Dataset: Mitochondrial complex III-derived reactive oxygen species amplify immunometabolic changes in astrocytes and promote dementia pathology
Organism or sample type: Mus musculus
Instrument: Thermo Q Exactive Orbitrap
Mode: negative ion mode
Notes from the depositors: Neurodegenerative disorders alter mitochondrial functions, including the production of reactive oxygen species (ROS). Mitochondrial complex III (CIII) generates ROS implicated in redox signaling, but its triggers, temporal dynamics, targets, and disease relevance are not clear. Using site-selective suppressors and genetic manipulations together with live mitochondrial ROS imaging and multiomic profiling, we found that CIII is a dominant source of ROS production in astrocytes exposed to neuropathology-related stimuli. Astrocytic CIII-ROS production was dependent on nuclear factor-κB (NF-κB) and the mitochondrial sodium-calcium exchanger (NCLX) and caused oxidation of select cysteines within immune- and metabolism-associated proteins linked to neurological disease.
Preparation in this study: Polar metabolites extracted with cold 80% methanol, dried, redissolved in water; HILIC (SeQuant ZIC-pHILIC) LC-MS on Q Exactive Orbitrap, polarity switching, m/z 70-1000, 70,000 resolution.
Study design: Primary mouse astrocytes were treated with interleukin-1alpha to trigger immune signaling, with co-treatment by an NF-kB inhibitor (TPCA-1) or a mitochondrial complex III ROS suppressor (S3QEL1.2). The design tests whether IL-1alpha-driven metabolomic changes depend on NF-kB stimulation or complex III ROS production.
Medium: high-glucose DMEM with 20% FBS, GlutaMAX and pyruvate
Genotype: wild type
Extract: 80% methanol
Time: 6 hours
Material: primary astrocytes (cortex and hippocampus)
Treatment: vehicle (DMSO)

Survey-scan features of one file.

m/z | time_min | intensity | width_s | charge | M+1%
72.009 | 13.22 | 3.3e4 | 11 | - | -
204.026 | 13.22 | 3.3e4 | 11 | - | -
527.956 | 13.24 | 3.9e5 | 11 | 2 | 49
286.478 | 13.24 | 2.9e5 | 17 | 2 | 22
603.965 | 13.24 | 2.7e5 | 20 | 1 | 15
316.954 | 13.24 | 1.7e5 | 16 | - | -
252.490 | 13.24 | 1.3e5 | 15 | - | -
294.986 | 13.24 | 1.1e5 | 13 | - | -
734.901 | 13.24 | 1.1e5 | 16 | 1 | 50
272.947 | 13.24 | 9.6e4 | 35 | - | -
319.043 | 13.24 | 9.4e4 | 20 | - | -
154.087 | 13.24 | 8.0e4 | 300 | - | -
260.860 | 13.24 | 6.7e4 | 16 | - | -
334.481 | 13.24 | 5.9e4 | 11 | - | -
131.071 | 13.24 | 5.0e4 | 298 | - | -
308.968 | 13.24 | 4.6e4 | 20 | - | -
361.452 | 13.24 | 4.1e4 | 21 | - | -
128.018 | 13.24 | 3.9e4 | 120 | - | -
311.469 | 13.27 | 3.6e5 | 16 | 2 | 37
516.972 | 13.27 | 2.9e5 | 10 | 2 | 47
546.502 | 13.27 | 2.4e5 | 12 | 2 | 48
535.037 | 13.27 | 2.2e5 | 13 | 1 | 14
576.946 | 13.27 | 2.2e5 | 11 | 2 | 43
282.462 | 13.27 | 2.0e5 | 15 | 2 | 21
674.922 | 13.27 | 1.6e5 | 18 | 2 | 82
565.083 | 13.27 | 1.3e5 | 13 | - | -
745.893 | 13.27 | 1.1e5 | 30 | - | -
626.435 | 13.27 | 1.1e5 | 15 | 1 | 28
859.972 | 13.27 | 6.1e4 | 11 | - | -
822.888 | 13.27 | 5.3e4 | 17 | - | -
421.425 | 13.27 | 5.0e4 | 20 | - | -
841.429 | 13.27 | 4.8e4 | 9 | - | -
701.941 | 13.27 | 4.7e4 | 21 | - | -
315.957 | 13.27 | 4.7e4 | 12 | - | -
781.454 | 13.27 | 4.4e4 | 7 | - | -
563.933 | 13.27 | 4.2e4 | 13 | - | -
655.467 | 13.27 | 4.0e4 | 13 | - | -
508.011 | 13.27 | 3.6e4 | 10 | - | -
173.118 | 13.27 | 3.2e4 | 6 | - | -
75.009 | 13.29 | 4.1e5 | 274 | - | -
647.916 | 13.29 | 1.4e5 | 25 | 1 | 33
123.009 | 13.29 | 9.9e4 | 295 | - | -
609.960 | 13.29 | 9.0e4 | 18 | - | -
565.962 | 13.29 | 8.4e4 | 12 | - | -
392.903 | 13.29 | 8.3e4 | 17 | - | -
663.024 | 13.29 | 8.3e4 | 17 | - | -
595.490 | 13.29 | 7.3e4 | 12 | - | -
391.020 | 13.29 | 6.5e4 | 49 | - | -
272.480 | 13.29 | 6.3e4 | 17 | - | -
830.443 | 13.29 | 5.2e4 | 7 | - | -
664.972 | 13.29 | 3.9e4 | 11 | - | -
150.019 | 13.29 | 3.8e4 | 7 | - | -
179.046 | 13.29 | 3.7e4 | 44 | - | -
485.101 | 13.29 | 3.5e4 | 9 | - | -
161.009 | 13.31 | 3.2e5 | 5 | - | -
156.001 | 13.31 | 8.4e4 | 295 | - | -
685.007 | 13.31 | 7.7e4 | 18 | - | -
358.947 | 13.31 | 6.9e4 | 12 | - | -
141.264 | 13.31 | 5.7e4 | 11 | - | -
135.031 | 13.31 | 5.2e4 | 16 | - | -
536.068 | 13.31 | 4.5e4 | 6 | - | -
447.031 | 13.31 | 3.6e4 | 12 | - | -
149.009 | 13.33 | 3.6e5 | 15 | - | -
675.922 | 13.33 | 8.5e4 | 20 | - | -
587.029 | 13.33 | 6.7e4 | 15 | - | -
704.455 | 13.33 | 5.8e4 | 11 | - | -
636.924 | 13.33 | 5.0e4 | 11 | - | -
372.436 | 13.33 | 4.5e4 | 18 | - | -
362.050 | 13.33 | 3.8e4 | 13 | - | -
270.002 | 13.33 | 3.6e4 | 10 | - | -
181.062 | 13.33 | 3.2e4 | 32 | - | -
165.019 | 13.35 | 1.9e5 | 17 | - | -
242.985 | 13.35 | 7.5e4 | 298 | - | -
171.066 | 13.35 | 6.6e4 | 294 | - | -
782.982 | 13.35 | 5.6e4 | 21 | - | -
746.892 | 13.35 | 4.5e4 | 23 | - | -
686.412 | 13.35 | 3.3e4 | 11 | - | -
121.040 | 13.35 | 3.1e4 | 14 | - | -
354.838 | 13.37 | 1.1e5 | 30 | - | -
454.976 | 13.37 | 8.7e4 | 14 | - | -
114.936 | 13.37 | 6.3e4 | 10 | - | -
753.441 | 13.37 | 3.4e4 | 12 | - | -
113.061 | 13.37 | 3.3e4 | 185 | - | -
115.040 | 13.39 | 4.4e5 | 256 | 1 | 8
122.025 | 13.39 | 4.0e5 | 259 | - | -
96.974 | 13.39 | 4.4e4 | 28 | - | -
216.013 | 13.39 | 3.5e4 | 17 | - | -
178.051 | 13.39 | 3.3e4 | 19 | - | -
195.950 | 13.39 | 3.1e4 | 23 | - | -
198.959 | 13.39 | 3.1e4 | 68 | - | -
87.020 | 13.41 | 2.1e5 | 309 | - | -
150.002 | 13.41 | 3.6e4 | 257 | - | -
346.055 | 13.41 | 3.2e4 | 35 | - | -
476.958 | 13.41 | 3.0e4 | 14 | - | -
500.971 | 13.43 | 2.7e5 | 14 | 1 | 11
202.072 | 13.43 | 1.7e5 | 31 | - | -
307.151 | 13.43 | 9.5e4 | 23 | - | -
335.879 | 13.43 | 5.3e4 | 32 | - | -
610.799 | 13.43 | 3.6e4 | 16 | - | -
628.371 | 13.43 | 3.2e4 | 13 | - | -
197.056 | 13.43 | 3.0e4 | 141 | - | -
542.927 | 13.43 | 3.0e4 | 11 | - | -
99.009 | 13.45 | 2.1e5 | 32 | - | -
352.890 | 13.45 | 1.3e5 | 26 | - | -
214.035 | 13.45 | 7.4e4 | 14 | - | -
742.068 | 13.45 | 7.1e4 | 14 | - | -
232.046 | 13.45 | 6.3e4 | 13 | - | -
173.082 | 13.45 | 4.5e4 | 270 | - | -
416.965 | 13.45 | 3.7e4 | 14 | - | -
484.985 | 13.47 | 5.5e4 | 14 | - | -
474.812 | 13.47 | 4.7e4 | 20 | - | -
98.001 | 13.47 | 3.3e4 | 10 | - | -
385.995 | 13.47 | 3.2e4 | 18 | - | -
95.976 | 13.49 | 1.9e5 | 60 | - | -
142.998 | 13.49 | 1.8e5 | 15 | - | -
228.051 | 13.49 | 1.3e5 | 26 | - | -
194.956 | 13.49 | 6.7e4 | 36 | - | -
287.995 | 13.51 | 9.4e4 | 60 | - | -
344.038 | 13.51 | 8.0e4 | 25 | - | -
275.088 | 13.51 | 6.6e4 | 14 | - | -
510.859 | 13.51 | 5.3e4 | 24 | - | -
300.942 | 13.51 | 5.1e4 | 13 | - | -
169.025 | 13.51 | 4.2e4 | 155 | - | -
200.986 | 13.51 | 4.1e4 | 20 | - | -
268.031 | 13.51 | 4.0e4 | 23 | - | -
412.882 | 13.53 | 4.2e5 | 47 | - | -
135.945 | 13.53 | 4.2e5 | 23 | - | -
412.869 | 13.53 | 3.9e5 | 57 | 1 | 16
158.082 | 13.53 | 1.5e5 | 36 | - | -
532.826 | 13.53 | 1.0e5 | 54 | - | -
255.912 | 13.53 | 9.9e4 | 57 | - | -
194.939 | 13.53 | 8.4e4 | 13 | - | -
458.852 | 13.53 | 7.1e4 | 26 | - | -
173.009 | 13.53 | 5.5e4 | 18 | - | -
643.116 | 13.53 | 4.4e4 | 13 | - | -
162.956 | 13.53 | 3.6e4 | 15 | - | -
178.043 | 13.53 | 3.1e4 | 250 | - | -
321.054 | 13.53 | 3.0e4 | 9 | - | -
534.802 | 13.56 | 6.2e4 | 22 | - | -
236.902 | 13.58 | 3.0e5 | 56 | - | -
137.940 | 13.58 | 1.7e5 | 23 | - | -
394.846 | 13.58 | 1.6e5 | 24 | - | -
434.864 | 13.58 | 1.2e5 | 55 | - | -
432.856 | 13.58 | 7.2e4 | 25 | - | -
256.910 | 13.58 | 6.7e4 | 55 | - | -
135.031 | 13.58 | 3.4e4 | 24 | - | -
328.052 | 13.58 | 3.4e4 | 20 | - | -
149.035 | 13.58 | 3.1e4 | 13 | - | -
273.013 | 13.60 | 2.8e5 | 13 | - | -
454.838 | 13.60 | 7.9e4 | 52 | - | -
332.979 | 13.60 | 5.8e4 | 13 | - | -
272.019 | 13.60 | 5.7e4 | 13 | - | -
296.869 | 13.60 | 5.4e4 | 50 | - | -
532.842 | 13.60 | 4.8e4 | 15 | - | -
276.870 | 13.60 | 3.3e4 | 54 | - | -
182.997 | 13.62 | 1.5e5 | 15 | - | -
370.989 | 13.62 | 6.0e4 | 10 | - | -
378.886 | 13.62 | 4.6e4 | 56 | - | -
158.009 | 13.62 | 3.5e4 | 13 | - | -
428.856 | 13.62 | 3.1e4 | 19 | - | -
272.000 | 13.64 | 1.4e5 | 16 | - | -
625.186 | 13.64 | 6.6e4 | 13 | - | -
369.976 | 13.64 | 5.4e4 | 16 | - | -
330.879 | 13.64 | 4.2e4 | 55 | - | -
552.802 | 13.66 | 4.5e4 | 51 | - | -
190.018 | 13.68 | 1.5e5 | 61 | - | -
261.072 | 13.68 | 7.4e4 | 14 | - | -
414.857 | 13.68 | 3.5e4 | 51 | - | -
374.555 | 13.70 | 5.6e4 | 20 | - | -
260.077 | 13.70 | 5.5e4 | 18 | - | -
499.987 | 13.70 | 5.3e4 | 15 | - | -
156.998 | 13.72 | 6.3e4 | 292 | - | -
256.917 | 13.72 | 4.9e4 | 52 | - | -
484.001 | 13.72 | 4.6e4 | 13 | - | -
317.099 | 13.75 | 7.0e4 | 11 | - | -
150.019 | 13.75 | 3.4e4 | 177 | - | -
709.121 | 13.77 | 3.6e5 | 15 | 1 | 26
205.035 | 13.77 | 1.3e5 | 16 | - | -
184.976 | 13.77 | 5.2e4 | 10 | - | -
262.963 | 13.79 | 2.9e5 | 24 | - | -
306.067 | 13.79 | 1.7e5 | 14 | 2 | 28
633.127 | 13.79 | 1.4e5 | 17 | 1 | 29
342.929 | 13.79 | 1.3e5 | 24 | - | -
338.066 | 13.79 | 1.3e5 | 13 | - | -
731.103 | 13.79 | 1.1e5 | 14 | 1 | 29
829.079 | 13.79 | 7.0e4 | 15 | - | -
247.057 | 13.79 | 5.8e4 | 13 | - | -
404.053 | 13.79 | 5.6e4 | 51 | - | -
807.098 | 13.79 | 5.2e4 | 14 | - | -
415.076 | 13.79 | 3.1e4 | 9 | - | -
108.045 | 13.81 | 3.5e4 | 259 | - | -
507.139 | 13.81 | 3.4e4 | 11 | - | -
229.046 | 13.81 | 3.3e4 | 10 | - | -
190.035 | 13.83 | 3.4e5 | 13 | - | -
154.975 | 13.83 | 1.0e5 | 19 | - | -
284.911 | 13.85 | 1.8e5 | 18 | - | -
402.896 | 13.85 | 4.9e4 | 18 | - | -
136.015 | 13.85 | 3.1e4 | 30 | - | -
370.978 | 13.87 | 3.4e5 | 13 | 1 | 8
324.918 | 13.87 | 2.3e5 | 18 | - | -
